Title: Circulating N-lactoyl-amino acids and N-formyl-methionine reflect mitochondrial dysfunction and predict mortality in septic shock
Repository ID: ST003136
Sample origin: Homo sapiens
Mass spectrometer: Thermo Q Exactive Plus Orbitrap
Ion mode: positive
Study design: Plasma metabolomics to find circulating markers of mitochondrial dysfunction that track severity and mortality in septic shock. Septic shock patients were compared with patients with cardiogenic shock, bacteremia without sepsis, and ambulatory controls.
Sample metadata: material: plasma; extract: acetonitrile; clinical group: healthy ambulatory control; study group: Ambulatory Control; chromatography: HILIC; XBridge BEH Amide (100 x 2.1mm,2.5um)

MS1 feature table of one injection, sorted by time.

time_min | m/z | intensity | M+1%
5.32 | 90.091 | 6.1e4 | -
5.32 | 76.076 | 5.1e4 | -
5.32 | 230.140 | 5.0e4 | -
5.34 | 194.118 | 5.5e5 | 13
5.34 | 93.065 | 2.8e5 | -
5.34 | 344.207 | 2.4e5 | -
5.34 | 279.048 | 2.1e5 | -
5.34 | 224.043 | 1.5e5 | -
5.34 | 446.135 | 1.3e5 | -
5.34 | 104.992 | 8.3e4 | -
5.34 | 99.067 | 7.1e4 | -
5.34 | 314.147 | 4.6e4 | -
5.36 | 160.097 | 8.8e5 | -
5.36 | 166.086 | 7.0e5 | -
5.36 | 244.948 | 4.5e5 | -
5.36 | 613.247 | 3.6e5 | -
5.36 | 245.107 | 3.3e5 | -
5.36 | 159.077 | 2.3e5 | -
5.36 | 131.082 | 1.8e5 | -
5.36 | 281.090 | 7.7e4 | -
5.38 | 181.037 | 1.0e6 | -
5.38 | 186.053 | 7.4e5 | -
5.38 | 120.966 | 4.5e5 | -
5.38 | 282.903 | 3.5e5 | -
5.38 | 78.956 | 2.3e5 | -
5.38 | 176.128 | 9.3e4 | -
5.40 | 256.982 | 5.7e5 | -
5.40 | 179.982 | 5.6e5 | -
5.40 | 200.068 | 5.2e5 | -
5.40 | 198.053 | 4.6e5 | -
5.40 | 699.083 | 4.6e5 | -
5.40 | 204.042 | 2.9e5 | -
5.40 | 158.040 | 1.9e5 | -
5.40 | 242.079 | 1.9e5 | -
5.40 | 414.762 | 1.4e5 | -
5.40 | 232.074 | 1.4e5 | -
5.40 | 191.982 | 1.3e5 | -
5.40 | 94.927 | 1.3e5 | -
5.42 | 460.239 | 5.4e5 | -
5.42 | 428.795 | 4.3e5 | -
5.42 | 668.736 | 4.2e5 | -
5.42 | 263.003 | 4.1e5 | -
5.42 | 519.124 | 3.9e5 | -
5.42 | 753.034 | 3.5e5 | -
5.42 | 474.784 | 3.3e5 | -
5.42 | 136.930 | 3.1e5 | -
5.42 | 356.855 | 2.7e5 | -
5.42 | 632.760 | 2.3e5 | -
5.42 | 169.961 | 2.2e5 | -
5.42 | 214.084 | 2.0e5 | -
5.42 | 454.832 | 2.0e5 | -
5.42 | 138.947 | 1.9e5 | -
5.42 | 770.695 | 1.4e5 | -
5.42 | 276.908 | 1.1e5 | -
5.42 | 758.672 | 9.7e4 | -
5.42 | 634.761 | 8.6e4 | -
5.44 | 655.057 | 9.6e5 | -
5.44 | 184.074 | 8.0e5 | -
5.44 | 112.896 | 7.6e5 | -
5.44 | 481.168 | 6.0e5 | -
5.44 | 136.949 | 5.2e5 | -
5.44 | 136.888 | 5.0e5 | -
5.44 | 610.851 | 3.8e5 | -
5.44 | 416.895 | 2.6e5 | -
5.44 | 735.716 | 2.5e5 | -
5.44 | 114.893 | 2.3e5 | -
5.44 | 534.805 | 2.2e5 | -
5.44 | 158.021 | 2.1e5 | -
5.44 | 708.828 | 1.9e5 | -
5.44 | 332.927 | 1.8e5 | -
5.44 | 510.741 | 1.6e5 | -
5.44 | 234.799 | 1.6e5 | -
5.44 | 176.797 | 1.4e5 | -
5.44 | 833.693 | 1.2e5 | -
5.44 | 614.808 | 1.2e5 | -
5.44 | 332.693 | 1.2e5 | -
5.44 | 338.851 | 9.8e4 | -
5.44 | 96.934 | 8.1e4 | -
5.46 | 532.806 | 5.4e5 | -
5.46 | 670.737 | 2.9e5 | -
5.46 | 964.679 | 2.8e5 | -
5.46 | 902.649 | 2.2e5 | 86
5.46 | 632.802 | 2.1e5 | -
5.46 | 637.740 | 2.0e5 | -
5.46 | 588.751 | 2.0e5 | -
5.46 | 514.872 | 1.6e5 | -
5.46 | 618.273 | 1.4e5 | -
5.46 | 650.786 | 1.3e5 | -
5.48 | 960.691 | 1.2e6 | 26
5.48 | 318.879 | 1.1e6 | -
5.48 | 122.925 | 1.0e6 | -
5.48 | 138.919 | 9.7e5 | -
5.48 | 374.809 | 9.4e5 | -
5.48 | 584.815 | 9.2e5 | -
5.48 | 414.897 | 8.6e5 | -
5.48 | 920.756 | 7.5e5 | -
5.48 | 472.785 | 7.4e5 | -
5.48 | 437.142 | 7.2e5 | -
5.48 | 716.747 | 7.0e5 | -
5.48 | 220.902 | 6.9e5 | -
